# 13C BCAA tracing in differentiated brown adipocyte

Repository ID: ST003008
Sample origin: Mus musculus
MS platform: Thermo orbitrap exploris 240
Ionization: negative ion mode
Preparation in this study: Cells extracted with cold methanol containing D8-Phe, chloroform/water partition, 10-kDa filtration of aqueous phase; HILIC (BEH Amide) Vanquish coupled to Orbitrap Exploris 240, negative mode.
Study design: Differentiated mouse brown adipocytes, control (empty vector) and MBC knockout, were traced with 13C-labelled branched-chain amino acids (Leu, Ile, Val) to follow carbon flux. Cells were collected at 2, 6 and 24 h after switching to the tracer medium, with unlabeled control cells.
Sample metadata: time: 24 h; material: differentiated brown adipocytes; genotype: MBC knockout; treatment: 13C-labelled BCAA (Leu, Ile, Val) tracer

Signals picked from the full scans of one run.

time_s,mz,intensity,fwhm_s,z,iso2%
284,103.0401,8.2e5,4,-,-
284,119.9470,3.0e5,27,-,-
284,192.9586,1.1e5,17,-,-
284,571.2901,8.1e4,6,1,-
285,176.9811,1.2e5,14,1,42
286,243.0623,1.0e6,4,1,-
286,101.0244,6.6e5,14,-,-
286,306.0582,2.6e5,6,1,-
286,328.0402,7.7e4,5,-,-
286,569.2739,7.1e4,5,-,-
286,190.0722,1.6e5,5,1,-
286,318.1045,7.1e4,8,-,-
287,197.0430,3.8e5,8,-,-
287,283.0288,1.5e5,22,1,15
287,126.0197,1.4e5,9,-,-
288,299.0065,1.3e5,21,-,-
288,170.8333,1.1e5,18,-,-
288,236.9924,8.4e4,12,-,-
289,134.8947,1.6e5,14,-,-
289,189.0488,1.5e5,8,-,-
289,165.8374,1.1e5,4,-,-
289,163.8403,1.1e5,4,-,-
289,147.0767,9.4e4,5,-,-
290,185.0126,8.5e5,3,-,-
290,88.0040,1.3e5,3,-,-
290,321.0917,1.3e5,3,-,-
290,341.0324,1.2e5,4,-,-
290,183.0160,1.0e5,6,-,-
290,94.9251,9.1e4,13,-,-
290,275.0582,8.2e4,4,-,-
290,330.9191,8.0e4,3,-,-
291,305.0564,2.8e5,13,-,-
291,328.2133,1.9e5,8,1,-
291,194.9060,1.5e5,6,-,-
291,368.0515,1.2e5,12,1,-
291,229.0079,9.6e4,9,-,-
291,235.9537,7.1e4,18,-,-
292,143.9915,9.1e4,8,-,-
292,99.0064,1.0e5,11,-,-
292,116.9725,8.6e4,29,-,-
294,197.0430,5.2e5,17,-,-
297,190.0722,5.1e5,3,-,-
297,186.0456,3.7e5,5,1,34
297,526.1657,7.1e4,6,1,-
297,171.1156,7.7e5,2,1,-
297,155.0018,6.6e5,18,1,-
297,87.0200,6.2e5,7,-,-
297,246.0749,3.8e5,7,1,-
297,209.9491,3.2e5,4,1,13
297,160.0616,3.1e5,3,-,-
297,202.0720,2.1e5,6,-,-
297,150.0157,1.9e5,7,-,-
297,162.0683,1.6e5,3,-,-
297,341.0323,1.3e5,4,-,-
297,202.0704,1.3e5,6,-,-
297,351.1322,1.0e5,4,-,-
297,411.1410,9.6e4,4,-,-
297,204.0641,9.2e4,7,-,-
297,275.0346,8.2e4,6,-,-
297,282.0390,7.5e4,5,-,-
298,261.0552,7.1e5,5,1,15
298,147.0452,6.6e5,4,1,-
298,123.9021,4.2e5,12,-,-
298,114.9364,2.3e5,12,-,-
298,261.0414,2.2e5,4,-,-
298,96.9698,2.0e5,7,-,-
298,273.0665,1.8e5,4,1,-
298,189.0577,1.8e5,4,-,-
298,294.0404,1.7e5,6,-,-
298,125.9004,1.6e5,14,-,-
298,208.9346,1.5e5,3,-,-
298,213.0517,1.4e5,5,-,-
298,224.0678,1.3e5,6,1,-
298,170.0239,1.3e5,31,-,-
298,92.9280,1.2e5,4,-,-
298,116.9346,1.1e5,12,-,-
298,94.9251,1.1e5,4,-,-
298,324.0510,1.0e5,12,1,-
298,336.0623,1.0e5,6,-,-
298,132.8679,1.0e5,5,-,-
298,222.0304,9.7e4,6,-,-
298,122.9967,9.6e4,4,-,-
298,256.0941,9.4e4,4,-,-
298,276.0661,9.2e4,9,-,-
298,170.1094,9.0e4,4,-,-
298,195.0411,8.9e4,6,-,-
298,257.0437,8.8e4,5,-,-
298,309.0433,8.4e4,4,1,-
298,262.0488,7.9e4,5,-,-
298,260.0594,7.8e4,4,-,-
298,286.0506,7.8e4,3,-,-
298,297.0318,7.3e4,3,-,-
298,321.0513,7.2e4,11,-,-
298,263.0385,6.8e4,3,-,-
299,256.0595,6.6e5,6,1,45
299,204.0860,5.0e5,4,1,-
299,119.0351,4.0e5,4,-,-
299,330.1162,2.2e5,5,-,-
299,322.0612,1.9e5,8,1,-
299,254.1252,1.1e5,5,-,-
299,303.0967,9.6e4,4,-,-
299,125.8991,8.8e4,14,-,-
299,390.1433,8.7e4,4,-,-
299,154.0891,8.5e4,4,-,-
299,288.0605,8.1e4,4,-,-
300,130.0510,5.9e5,7,1,10
300,306.0836,2.2e5,8,1,-
300,88.0404,1.6e5,26,-,-
300,183.0159,1.4e5,4,-,-
300,249.0493,7.4e4,8,-,-
300,314.1340,7.3e4,6,-,-
302,201.0882,1.3e5,7,-,-
303,163.0716,8.2e5,3,-,-
303,383.1305,4.1e5,5,1,-
303,356.1115,1.5e5,5,-,-
303,86.0247,1.1e5,8,-,-
303,162.0682,8.4e4,3,-,-
304,216.0878,1.0e6,3,1,-
304,242.0519,9.9e5,8,1,2
304,135.1042,6.9e5,5,1,7
304,111.0201,3.1e5,33,-,-
304,146.0459,3.0e5,4,-,-
304,278.1193,2.8e5,5,1,12
304,282.0846,2.7e5,3,-,-
304,285.0941,2.7e5,5,-,-
304,279.0836,2.6e5,3,-,-
304,294.0970,2.6e5,5,-,-
304,179.0381,1.5e5,41,-,-
304,212.0905,1.1e5,5,-,-
304,258.0751,8.7e4,5,-,-
304,272.0993,8.6e4,5,-,-
304,232.0955,8.1e4,3,-,-
304,360.1217,7.8e4,6,-,-
304,288.0768,6.8e4,3,-,-
305,146.0282,9.3e4,5,-,-
305,254.0748,7.2e4,5,-,-
306,161.0091,1.5e5,5,-,-
306,170.8332,8.8e4,7,-,-
306,303.0966,2.2e5,5,-,-
307,330.1158,5.2e5,5,1,-
307,152.9959,1.3e5,4,-,-
308,160.0615,4.4e5,4,1,-
308,398.1666,3.8e5,3,-,-
308,379.1722,1.4e5,3,-,-
308,435.1984,1.4e5,4,-,-
308,535.1825,1.1e5,3,-,-
308,306.1308,1.0e5,4,-,-
308,458.0957,9.1e4,8,-,-
308,427.1197,7.7e4,4,-,-
309,322.0774,8.8e5,5,-,-
309,445.1997,8.3e5,3,1,-
309,88.0404,6.5e5,3,-,-
309,332.0965,4.8e5,3,-,-
309,203.0857,3.4e5,3,-,-
309,219.1008,3.3e5,3,-,-
309,318.0289,3.0e5,5,-,-
309,363.1405,2.9e5,3,1,21
309,321.0810,2.4e5,5,-,-
309,156.9909,2.1e5,42,-,-
309,300.0943,2.0e5,8,-,-
309,444.2036,1.8e5,3,-,-
309,281.0880,1.7e5,8,-,-
309,244.0997,1.7e5,4,-,-
309,319.0552,1.7e5,3,-,-
309,475.1701,1.4e5,3,-,-
309,700.2896,1.4e5,3,-,-
309,157.1234,1.3e5,165,-,-
309,544.1740,1.1e5,3,-,-
309,538.1567,1.0e5,3,-,-
309,517.1549,9.7e4,7,-,-
309,221.1112,8.6e4,3,-,-
309,522.1793,8.5e4,3,-,-
309,352.0475,8.3e4,4,-,-
309,495.1731,8.2e4,3,-,-
309,201.0709,8.0e4,8,-,-
309,541.1994,7.5e4,3,-,-
310,276.0621,8.2e5,4,1,32
310,245.0434,5.3e5,5,-,-
310,134.8947,3.0e5,3,-,-
310,162.9824,2.2e5,72,-,-
310,385.0725,2.2e5,9,-,-
310,364.1237,1.4e5,8,-,-
310,292.0360,1.3e5,4,-,-
310,242.0783,1.2e5,4,-,-
310,298.0298,1.1e5,4,-,-
310,92.9280,9.3e4,3,-,-
310,136.8918,7.5e4,11,-,-
311,75.0088,5.1e5,5,-,-
311,247.0404,1.2e5,4,-,-
311,272.0625,8.1e5,3,-,-
311,209.0668,9.1e4,5,-,-
312,428.1773,2.7e5,8,-,-
312,202.0266,2.1e5,40,-,-
312,360.1147,8.4e4,8,-,-
313,202.0838,5.5e5,8,-,-
313,202.0868,2.9e5,4,-,-
313,218.1124,2.5e5,4,-,-
313,202.0887,1.8e5,8,-,-
313,202.0672,1.8e5,3,-,-
313,316.0807,1.7e5,9,-,-
313,179.0381,1.7e5,28,-,-
313,202.0923,1.6e5,4,-,-
313,218.0903,1.5e5,3,-,-
313,460.1997,1.4e5,3,-,-
313,202.0638,1.2e5,6,-,-
313,218.1185,1.0e5,3,-,-
313,382.0973,9.7e4,8,-,-
313,475.1703,9.4e4,3,-,-
313,88.0040,8.7e4,10,-,-
313,323.0811,8.3e4,8,-,-
313,166.0146,7.2e4,35,-,-
314,300.1067,9.8e5,9,1,-
314,218.0979,7.8e5,3,-,-
314,220.1076,7.2e5,4,-,-
314,445.1999,7.2e5,4,1,-
314,202.0851,7.1e5,4,-,-
314,202.0707,4.7e5,3,-,-
314,203.0743,4.3e5,7,-,-
314,376.0923,2.5e5,9,-,-
314,203.0867,2.4e5,4,-,-
314,382.1093,1.8e5,8,-,-
314,444.2036,1.8e5,3,-,-
314,146.0822,1.8e5,4,-,-
314,282.0967,1.5e5,5,-,-
314,372.1772,1.3e5,4,-,-
314,305.0969,8.9e4,4,-,-
314,316.0716,8.8e4,4,-,-
314,333.1001,8.3e4,3,-,-
315,135.1042,8.7e5,4,-,-
315,222.1348,8.0e5,4,1,-
315,155.0018,7.0e5,15,-,-
315,218.1089,4.4e5,4,-,-
315,278.1193,3.5e5,5,-,-
315,294.0970,3.1e5,4,-,-
315,202.0690,1.9e5,4,-,-
315,139.0262,1.6e5,4,-,-
315,228.0840,1.0e5,3,-,-
315,232.0955,7.2e4,4,-,-
315,161.0649,7.1e4,3,-,-
316,216.0878,1.9e5,3,-,-
316,308.0560,1.3e5,23,1,-
316,136.1110,1.2e5,5,-,-
316,360.1219,1.1e5,6,-,-
316,376.0996,1.0e5,6,-,-
316,318.1045,8.1e4,5,-,-
317,204.0000,7.8e4,19,-,-
317,283.0785,8.0e5,6,1,-
317,197.0430,4.0e5,24,-,-
317,256.0595,2.0e5,5,1,-
318,92.0345,9.3e5,3,-,-
319,252.0386,3.0e5,3,1,58
319,119.9470,2.6e5,7,-,-
319,227.0167,1.4e5,3,-,-
319,171.0275,8.0e4,5,-,-
319,92.9280,7.8e4,5,-,-
319,247.0138,7.5e4,5,-,-
320,124.9841,5.1e5,3,-,-
320,307.1124,4.4e5,5,1,-
320,279.0576,3.9e5,3,-,-
320,351.1016,3.2e5,4,1,-
320,306.0766,2.9e5,3,-,-
320,203.0232,2.6e5,38,-,-
320,144.0303,2.5e5,20,-,-
320,184.0323,2.3e5,3,-,-
320,281.0547,1.3e5,3,-,-
320,172.9579,1.2e5,60,-,-
320,157.0134,1.2e5,3,-,-
320,202.0292,1.0e5,37,-,-
320,238.0834,9.7e4,5,-,-
320,357.0483,8.4e4,4,-,-
320,97.0659,7.1e4,7,-,-
321,185.0126,1.9e5,4,-,-
321,354.0738,1.1e5,5,-,-
322,230.0469,2.7e5,4,-,-
322,290.0556,2.4e5,4,-,-
322,233.0214,2.3e5,4,-,-
322,306.0332,2.3e5,4,-,-
322,150.0396,1.1e5,4,-,-
322,372.0583,1.0e5,4,-,-
322,388.0361,7.9e4,5,-,-
323,335.0671,1.6e5,7,-,-
324,296.0989,1.6e5,4,-,-
324,146.0459,1.6e5,4,-,-
324,227.0675,1.1e5,6,1,-
324,203.0865,6.8e4,9,-,-
325,355.0730,4.1e5,5,1,-
325,396.0869,2.8e5,4,1,-
325,91.0311,1.9e5,6,-,-
325,431.0594,1.6e5,5,1,-
325,139.0262,1.3e5,7,-,-
325,415.0818,1.3e5,5,1,-
325,667.1907,9.1e4,3,-,-
325,437.0764,8.8e4,4,-,-
325,371.0461,8.7e4,4,-,-
325,418.0689,8.5e4,5,-,-
325,247.0137,7.6e4,4,-,-
325,369.0678,6.8e4,5,-,-
326,92.0345,1.1e6,3,-,-
326,434.1238,7.0e4,5,-,-
328,299.0065,2.6e5,19,1,-
328,283.0288,2.3e5,19,1,16
328,174.9925,2.0e5,20,-,-
328,102.0197,1.4e5,8,-,-
328,219.9776,1.4e5,19,-,-
328,359.0143,1.3e5,17,1,16
328,143.9915,9.7e4,19,-,-
328,137.0357,8.4e4,6,-,-
328,381.0092,8.2e4,9,-,-
328,374.9920,7.9e4,9,-,-
328,365.0314,7.2e4,8,-,-
330,202.0739,1.9e5,4,-,-
330,88.0040,1.5e5,12,-,-
331,351.1016,1.1e6,3,1,-
331,373.0836,5.8e5,3,1,-
331,229.1347,4.5e5,3,1,-
331,414.0975,2.8e5,3,-,-
331,449.0700,2.3e5,3,1,-
331,433.0925,1.8e5,3,1,-
331,703.2120,1.8e5,2,-,-
331,389.0576,1.6e5,3,-,-
331,455.0870,1.4e5,3,-,-
331,436.0796,1.3e5,3,-,-
331,273.1247,9.6e4,3,-,-
331,531.0732,9.4e4,3,-,-
331,278.0007,8.7e4,5,-,-
331,515.0959,8.1e4,3,-,-
331,471.0611,7.3e4,3,-,-
332,194.9059,1.5e5,8,-,-
332,235.9537,1.2e5,12,-,-
332,124.0074,8.4e5,2,-,-
332,223.0201,8.6e4,24,-,-
332,211.0015,7.1e4,3,-,-
333,208.9850,6.1e5,3,-,-
333,363.9995,1.1e5,2,-,-
333,315.0810,1.0e5,6,-,-
333,126.9051,7.2e4,32,-,-
334,206.0105,5.3e5,4,-,-
334,181.0717,3.8e5,2,-,-
334,476.1167,3.6e5,4,1,-
334,71.0138,3.3e5,2,-,-
334,281.9967,2.8e5,8,1,-
334,346.9897,2.2e5,7,-,-
334,217.0484,2.0e5,4,-,-
334,266.0191,1.8e5,7,-,-
334,331.0128,1.7e5,4,-,-
334,244.0674,1.6e5,4,-,-
334,418.0004,1.4e5,2,-,-
334,293.0687,1.1e5,4,-,-
334,353.0066,8.1e4,3,-,-
334,334.0815,7.1e4,4,-,-
335,369.1205,4.6e5,3,1,-
335,368.1241,1.4e5,4,-,-
335,531.1657,1.1e5,3,-,-
335,118.9926,7.5e4,90,-,-
336,306.0866,3.4e5,6,-,-
336,293.0492,9.8e4,7,-,-
336,874.0957,9.0e5,4,1,33
336,79.9573,4.4e5,5,-,-
336,125.0068,4.0e5,5,-,-
336,122.9758,3.2e5,5,-,-
336,278.9815,2.8e5,6,-,-
336,811.5886,2.8e5,3,-,-
336,125.0045,1.8e5,5,-,-
336,137.9867,1.6e5,4,-,-
336,374.0362,1.3e5,4,-,-
336,250.0215,1.2e5,4,-,-
336,194.0459,7.0e4,3,-,-
337,116.0716,2.5e5,3,-,-
337,133.0143,9.1e4,20,-,-
337,286.0603,6.8e4,6,-,-
338,143.0350,8.2e5,8,-,-
338,155.0018,7.2e5,12,-,-
338,521.0332,5.8e5,6,-,-
338,286.9780,5.2e5,3,-,-
338,128.0352,4.4e5,3,-,-
338,120.0850,3.8e5,5,-,-
338,364.0915,3.2e5,7,-,-
338,396.0058,2.9e5,6,-,-
338,411.9834,2.9e5,6,-,-
338,396.0181,1.7e5,3,-,-
338,543.0154,1.4e5,3,-,-
338,492.1195,1.0e5,5,-,-
338,297.9729,8.1e4,3,-,-
338,334.0951,7.5e4,4,-,-
339,327.0634,9.3e5,3,-,-
339,208.9850,7.0e5,5,-,-
339,217.0830,4.1e5,4,1,-
339,343.0367,2.6e5,3,-,-
339,323.0669,2.3e5,4,-,-
339,244.0559,2.2e5,11,-,-
339,181.9660,1.5e5,4,-,-
339,409.0659,1.4e5,4,-,-
339,427.1263,1.3e5,9,-,-
339,203.0742,1.2e5,13,-,-
339,403.0490,1.2e5,3,-,-
339,193.0354,8.2e4,15,-,-
339,147.9466,7.5e4,16,-,-
340,120.0294,9.5e5,3,-,-
340,326.1095,9.2e5,5,1,9
340,441.1449,5.7e5,4,-,-
